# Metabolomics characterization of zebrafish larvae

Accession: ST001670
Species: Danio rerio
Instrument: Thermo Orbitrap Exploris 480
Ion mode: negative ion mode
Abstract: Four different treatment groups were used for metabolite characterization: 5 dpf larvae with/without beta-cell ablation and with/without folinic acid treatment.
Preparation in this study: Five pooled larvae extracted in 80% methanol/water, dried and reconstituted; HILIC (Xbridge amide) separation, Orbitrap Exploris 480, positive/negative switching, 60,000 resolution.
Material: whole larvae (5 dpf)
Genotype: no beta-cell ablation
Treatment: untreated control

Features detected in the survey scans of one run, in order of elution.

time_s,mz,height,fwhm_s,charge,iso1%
463,373.209,1.1e5,4,-,-
463,303.051,8.6e4,4,-,-
463,298.142,8.4e4,4,-,-
463,335.139,8.0e4,5,-,-
463,487.178,7.6e4,5,-,-
463,213.049,7.5e4,11,-,-
463,301.117,7.4e4,4,-,-
463,151.076,7.0e4,5,-,-
463,332.103,6.8e4,5,-,-
463,378.013,6.7e4,5,-,-
463,401.130,5.9e4,7,-,-
463,426.104,5.7e4,6,-,-
463,101.072,5.6e4,5,-,-
463,642.092,1.4e5,110,-,-
463,403.195,1.0e5,4,-,-
463,103.004,5.7e4,13,-,-
463,437.102,5.6e4,5,-,-
464,220.062,1.1e5,5,-,-
464,280.995,8.9e4,7,-,-
464,229.060,8.0e4,7,-,-
465,88.988,4.9e5,6,-,-
465,312.026,1.8e5,5,-,-
465,255.139,1.6e5,3,-,-
465,145.008,1.2e5,15,-,-
465,191.031,1.1e5,9,-,-
465,182.059,8.8e4,8,-,-
465,383.115,6.1e4,7,-,-
465,287.101,4.0e5,5,1,10
465,265.056,2.6e5,7,-,-
465,95.025,9.2e4,75,-,-
465,256.130,8.9e4,5,-,-
465,272.086,8.1e4,5,-,-
465,211.109,7.8e4,4,-,-
465,837.848,7.7e4,6,-,-
465,288.061,6.3e4,3,-,-
465,258.039,5.5e4,8,-,-
466,416.215,6.0e4,5,-,-
467,113.036,1.6e5,3,-,-
467,678.278,1.3e5,7,-,-
467,275.094,1.1e5,7,-,-
467,697.257,7.2e4,6,-,-
467,202.012,3.7e5,6,-,-
467,229.023,3.5e5,5,-,-
467,137.054,2.7e5,6,-,-
467,272.065,1.4e5,5,-,-
467,108.042,1.2e5,6,-,-
467,314.112,1.1e5,5,-,-
467,161.057,9.2e4,5,-,-
467,72.009,9.2e4,6,-,-
467,677.777,9.1e4,7,-,-
467,156.001,6.5e4,90,-,-
467,223.994,6.2e4,7,-,-
467,257.070,5.9e4,9,-,-
468,648.268,4.1e5,7,1,8
468,647.767,2.5e5,7,1,18
468,647.265,1.1e5,7,-,-
468,114.020,8.7e4,9,-,-
468,671.271,8.0e4,5,-,-
468,186.038,7.1e4,7,-,-
469,342.119,2.8e5,4,1,19
469,374.075,1.5e5,6,-,-
469,387.200,6.3e4,4,-,-
469,166.062,6.0e4,8,-,-
469,222.062,2.8e5,5,1,12
469,761.813,2.7e5,6,-,-
469,239.077,2.7e5,5,-,-
469,240.120,9.2e4,4,-,-
469,784.325,8.5e4,5,2,142
469,384.098,6.9e4,6,-,-
469,823.837,5.9e4,5,-,-
470,96.976,8.1e4,10,-,-
471,729.294,6.2e4,6,-,-
471,779.788,6.1e4,5,-,-
472,762.315,4.7e5,6,1,9
472,755.307,2.8e5,6,1,13
472,780.791,2.2e5,5,2,152
472,754.806,1.9e5,6,1,16
472,723.299,1.4e5,5,-,-
472,753.806,1.3e5,6,2,86
472,780.290,1.2e5,6,-,-
472,729.796,1.2e5,6,-,-
472,188.068,9.6e4,5,-,-
472,722.798,9.0e4,6,-,-
472,760.810,8.8e4,4,2,135
472,753.304,6.5e4,6,-,-
472,762.818,6.3e4,6,2,71
472,167.066,6.2e4,8,-,-
472,722.297,5.5e4,4,-,-
472,730.800,3.8e5,6,-,-
472,730.298,2.0e5,6,-,-
472,196.895,1.1e5,9,-,-
472,81.368,7.8e4,3,-,-
473,90.650,7.0e4,3,-,-
474,174.954,9.7e4,11,-,-
474,439.086,2.8e5,6,1,17
474,838.842,2.7e5,6,2,137
474,156.997,1.9e5,45,-,-
474,161.046,1.6e5,10,-,-
474,87.009,1.2e5,50,-,-
474,176.949,1.0e5,12,-,-
474,837.339,8.3e4,6,2,151
474,844.344,7.4e4,6,-,-
474,863.323,7.3e4,6,2,141
474,812.829,6.8e4,6,-,-
475,845.850,4.1e5,6,2,147
475,401.130,3.1e5,6,1,16
475,864.326,2.3e5,6,2,156
475,387.114,1.8e5,6,1,19
475,384.115,1.7e5,6,-,-
475,813.331,1.5e5,6,2,146
475,90.706,1.4e5,5,-,-
475,844.846,1.4e5,6,2,140
475,806.834,1.0e5,6,2,126
475,96.976,1.0e5,4,-,-
475,90.650,9.1e4,4,-,-
475,458.225,6.3e4,6,-,-
476,814.334,4.7e5,6,2,158
476,341.109,2.2e5,6,1,22
476,496.178,5.9e4,5,-,-
476,140.986,1.9e5,93,-,-
476,365.051,1.8e5,21,-,-
476,179.038,1.7e5,92,-,-
476,252.988,9.5e4,30,-,-
476,893.876,8.0e4,6,-,-
476,888.296,6.9e4,6,3,131
476,202.066,5.9e4,6,-,-
476,868.362,5.7e4,6,-,-
477,252.039,1.9e5,17,-,-
477,761.757,1.8e5,5,2,51
477,357.178,1.6e5,5,1,16
477,711.233,7.3e4,4,2,56
478,451.126,1.7e5,11,-,-
478,302.147,1.1e5,5,-,-
478,270.003,1.0e5,25,-,-
478,318.169,9.1e4,5,-,-
478,229.094,6.7e4,5,-,-
478,367.047,5.8e4,20,-,-
478,898.872,3.4e5,6,-,-
478,119.035,3.0e5,15,1,6
478,225.061,2.9e5,4,1,10
478,353.149,1.9e5,8,-,-
478,413.170,1.5e5,6,-,-
478,277.033,8.9e4,5,-,-
478,399.155,7.6e4,6,-,-
478,215.033,6.7e4,5,-,-
478,278.113,5.7e4,5,-,-
479,899.374,6.4e5,6,-,-
479,78.959,3.6e5,17,-,-
479,94.981,1.1e5,38,-,-
479,897.367,6.5e4,7,2,173
480,274.141,5.1e5,6,1,11
481,120.032,2.2e5,5,-,-
481,288.169,1.8e5,6,-,-
482,288.131,3.1e5,6,1,13
482,286.189,1.1e5,8,-,-
482,842.784,7.5e4,5,2,61
483,85.004,6.2e5,9,-,-
483,485.161,6.5e4,8,-,-
487,124.002,2.2e5,15,-,-
488,258.182,1.5e5,15,1,17
488,239.115,1.4e5,6,1,16
489,85.004,6.2e5,8,1,3
489,205.119,2.0e5,10,1,11
489,188.104,1.3e5,10,-,-
489,309.132,1.0e5,12,-,-
489,236.065,6.9e4,17,-,-
490,222.135,4.7e5,10,-,-
490,208.119,2.1e5,10,-,-
490,99.009,6.6e4,64,-,-
491,124.002,2.5e5,3,-,-
491,112.986,2.3e5,42,-,-
491,191.104,7.7e4,9,-,-
491,643.089,6.7e4,58,1,26
491,96.976,5.7e4,10,-,-
492,119.035,2.6e5,10,-,-
492,247.093,9.0e4,7,-,-
492,235.076,8.3e4,6,-,-
492,343.074,6.7e4,8,-,-
492,243.090,6.1e4,6,-,-
493,244.093,3.4e5,6,-,-
493,267.079,1.1e5,7,-,-
494,85.004,5.6e5,3,-,-
494,319.037,7.8e4,6,-,-
494,195.051,4.4e5,50,-,-
494,197.102,3.9e5,6,-,-
494,220.088,1.8e5,7,-,-
494,243.042,9.8e4,10,-,-
495,296.083,1.0e5,7,-,-
495,196.099,7.1e4,7,-,-
496,78.959,2.2e5,12,-,-
497,85.004,5.7e5,5,-,-
497,272.173,6.0e4,6,-,-
498,88.004,1.7e5,10,-,-
498,103.015,1.0e5,17,-,-
499,120.032,1.9e5,6,-,-
499,106.041,1.5e5,20,-,-
500,116.929,1.9e5,46,-,-
501,124.002,2.8e5,4,-,-
501,119.035,2.3e5,4,-,-
501,195.906,8.3e4,44,-,-
501,689.295,6.5e4,6,-,-
504,232.925,6.4e4,42,-,-
506,120.032,1.8e5,4,-,-
506,89.024,1.3e5,26,-,-
506,109.986,7.6e4,27,-,-
506,119.035,2.3e5,7,-,-
506,83.025,2.1e5,17,-,-
506,109.041,8.5e4,23,-,-
506,244.167,7.2e4,7,-,-
509,85.004,6.0e5,15,-,-
509,78.959,1.6e5,9,-,-
509,196.994,9.1e4,49,-,-
509,109.986,7.5e4,23,-,-
510,112.986,1.9e5,5,-,-
510,274.152,1.1e5,6,-,-
511,120.032,1.9e5,6,1,6
511,119.035,2.5e5,6,1,6
512,178.973,1.3e5,62,-,-
512,94.981,1.1e5,16,-,-
514,112.986,1.8e5,4,-,-
514,120.032,1.8e5,6,-,-
515,679.788,6.8e4,7,-,-
517,117.046,8.3e4,6,1,16
518,119.035,2.3e5,7,-,-
518,112.986,2.0e5,7,-,-
518,246.146,1.0e5,7,1,13
518,680.290,8.9e4,9,-,-
519,127.001,3.6e5,60,-,-
519,232.979,7.5e4,49,-,-
519,763.824,7.2e4,7,1,18
520,764.326,1.5e5,7,1,11
520,75.009,1.4e5,22,-,-
521,98.025,1.0e5,23,-,-
522,124.002,3.3e5,37,-,-
522,116.929,1.9e5,4,-,-
522,78.959,1.2e5,7,-,-
523,120.032,1.6e5,6,-,-
524,119.035,2.1e5,4,-,-
525,85.005,4.3e5,7,-,-
526,94.981,8.0e4,4,-,-
527,93.009,1.9e5,8,-,-
527,88.004,1.2e5,18,-,-
528,112.986,2.0e5,15,-,-
528,162.893,7.5e4,68,-,-
530,85.004,5.6e5,12,-,-
531,172.958,4.2e5,49,-,-
531,119.035,3.4e5,6,-,-
531,116.929,2.4e5,7,-,-
531,98.025,1.3e5,9,-,-
531,94.981,1.2e5,14,-,-
531,166.984,8.0e4,74,-,-
531,99.006,6.4e4,43,-,-
531,156.895,5.8e4,42,-,-
532,194.906,5.1e5,44,-,-
533,83.025,2.4e5,9,-,-
533,120.032,1.7e5,8,-,-
534,119.035,2.1e5,3,-,-
535,93.009,1.3e5,4,-,-
535,109.986,5.9e4,13,-,-
536,85.004,5.4e5,9,-,-
536,116.929,2.2e5,5,-,-
536,240.871,7.8e4,34,-,-
536,126.965,2.2e5,89,-,-
537,272.883,8.7e4,13,-,-
537,236.953,8.1e4,14,-,-
540,121.030,2.3e5,4,-,-
540,117.046,9.9e4,18,-,-
540,216.135,9.8e4,4,-,-
542,89.024,1.3e5,16,-,-
542,194.947,2.1e5,9,-,-
542,98.025,1.4e5,11,-,-
542,134.047,1.2e5,4,-,-
542,112.015,6.0e4,12,-,-
543,187.002,1.2e5,9,-,-
543,180.931,6.4e4,12,-,-
543,221.031,5.8e4,2,-,-
544,224.978,5.7e4,6,-,-
546,85.004,6.0e5,11,-,-
546,296.919,1.2e5,21,-,-
546,121.016,7.7e4,63,-,-
546,396.971,6.9e4,18,-,-
546,396.894,6.2e4,9,-,-
546,316.864,5.8e4,3,-,-
547,156.982,4.2e5,5,-,-
547,126.955,8.4e4,9,-,-
547,145.969,7.7e4,11,-,-
547,127.958,5.8e4,11,-,-
547,312.933,1.1e5,9,-,-
547,770.772,9.1e4,18,-,-
547,606.863,6.8e4,7,-,-
547,715.820,6.5e4,7,-,-
547,553.900,5.6e4,8,-,-
548,156.979,1.4e5,8,-,-
548,325.908,9.1e4,9,-,-
548,884.762,7.6e4,6,-,-
548,619.844,7.5e4,7,-,-
548,526.833,6.8e4,9,-,-
548,307.898,6.6e4,11,-,-
549,129.955,2.8e5,8,-,-
549,226.937,1.9e5,9,-,-
549,310.898,1.3e5,9,-,-
549,80.002,9.4e4,34,-,-
549,223.937,7.0e4,8,-,-
550,520.868,3.7e5,13,1,27
550,618.845,2.7e5,11,-,-
550,424.889,2.4e5,7,-,-
550,326.912,1.9e5,13,-,-
550,620.844,1.2e5,8,-,-
550,713.822,1.1e5,6,-,-
550,814.799,1.1e5,6,-,-
550,506.852,7.6e4,11,-,-
550,604.829,6.1e4,15,-,-
550,617.844,5.6e4,10,-,-
551,237.953,6.3e5,3,-,-
551,629.860,6.2e5,5,1,10
551,310.935,5.9e5,9,-,-
551,552.897,5.4e5,5,-,-
551,321.914,5.1e5,8,-,-
551,506.888,4.4e5,7,-,-
551,434.948,4.3e5,8,-,-
551,141.974,4.2e5,5,-,-
551,650.874,4.1e5,3,-,-
551,201.017,3.7e5,4,-,-
551,356.940,3.7e5,3,-,-
551,419.891,3.4e5,6,-,-
551,122.960,3.4e5,12,-,-
551,828.814,3.1e5,6,1,50
551,339.924,3.1e5,5,-,-
551,686.811,2.9e5,7,1,30
551,727.837,2.8e5,5,-,-
551,410.909,2.6e5,3,-,-
551,784.788,2.3e5,7,-,-
551,532.925,2.3e5,7,-,-
551,517.868,2.1e5,8,-,-
551,615.845,2.1e5,7,-,-
551,825.816,2.0e5,5,-,-
551,882.764,2.0e5,3,-,-
551,440.902,1.8e5,7,-,-
551,786.786,1.8e5,7,-,-
551,827.814,1.7e5,3,-,-
551,630.902,1.7e5,5,-,-
551,748.850,1.7e5,6,-,-
551,394.896,1.7e5,10,-,-
551,636.858,1.7e5,5,-,-
551,452.901,1.6e5,9,-,-
551,729.836,1.6e5,6,-,-
551,716.822,1.6e5,6,1,31
551,604.866,1.6e5,3,-,-
551,588.833,1.5e5,7,-,-
551,420.932,1.5e5,9,-,-
551,538.881,1.4e5,11,-,-
551,508.886,1.4e5,7,-,-
551,71.876,1.3e5,5,-,-
551,323.912,1.3e5,6,-,-
551,330.880,1.3e5,9,-,-
551,734.834,1.2e5,7,-,-
551,846.827,1.2e5,5,-,-
551,811.799,1.1e5,5,-,-
551,518.909,1.1e5,9,-,-
551,672.796,1.1e5,8,-,-
551,428.857,1.1e5,7,-,-
551,674.794,1.0e5,9,-,-
551,97.978,1.0e5,3,-,-
551,423.886,9.9e4,11,-,-
551,813.798,9.2e4,7,-,-
551,252.039,9.2e4,12,-,-
551,421.889,9.2e4,7,-,-
551,318.914,8.9e4,5,-,-
551,728.880,8.8e4,7,-,-
551,519.867,8.7e4,8,-,-
551,342.925,8.2e4,14,-,-
551,239.951,8.1e4,11,-,-
551,416.891,7.4e4,2,-,-
551,82.762,7.3e4,3,-,-
551,160.993,6.9e4,10,-,-
551,292.924,6.6e4,12,-,-
551,72.098,6.3e4,4,-,-
551,157.990,6.2e4,5,-,-
551,391.896,5.8e4,12,-,-
551,341.921,5.5e4,3,-,-
551,408.875,1.4e5,13,-,-
551,258.964,6.4e4,12,-,-
551,451.905,6.2e4,9,-,-
553,147.959,1.0e5,211,-,-
553,92.012,8.2e4,5,-,-
555,125.960,6.4e5,4,-,-
555,156.998,5.4e5,11,-,-
555,130.958,1.3e5,3,-,-
555,241.948,1.1e5,5,-,-
555,436.946,1.1e5,13,-,-
555,101.024,1.0e5,40,-,-
555,156.941,9.0e4,3,-,-
555,145.969,7.3e4,9,-,-
555,71.876,5.7e4,4,-,-
555,85.004,4.5e5,4,-,-
555,390.901,6.2e4,18,-,-
555,574.818,5.6e4,20,-,-
558,485.069,5.7e4,32,-,-
559,85.004,5.7e5,10,-,-
559,83.025,2.8e5,6,-,-
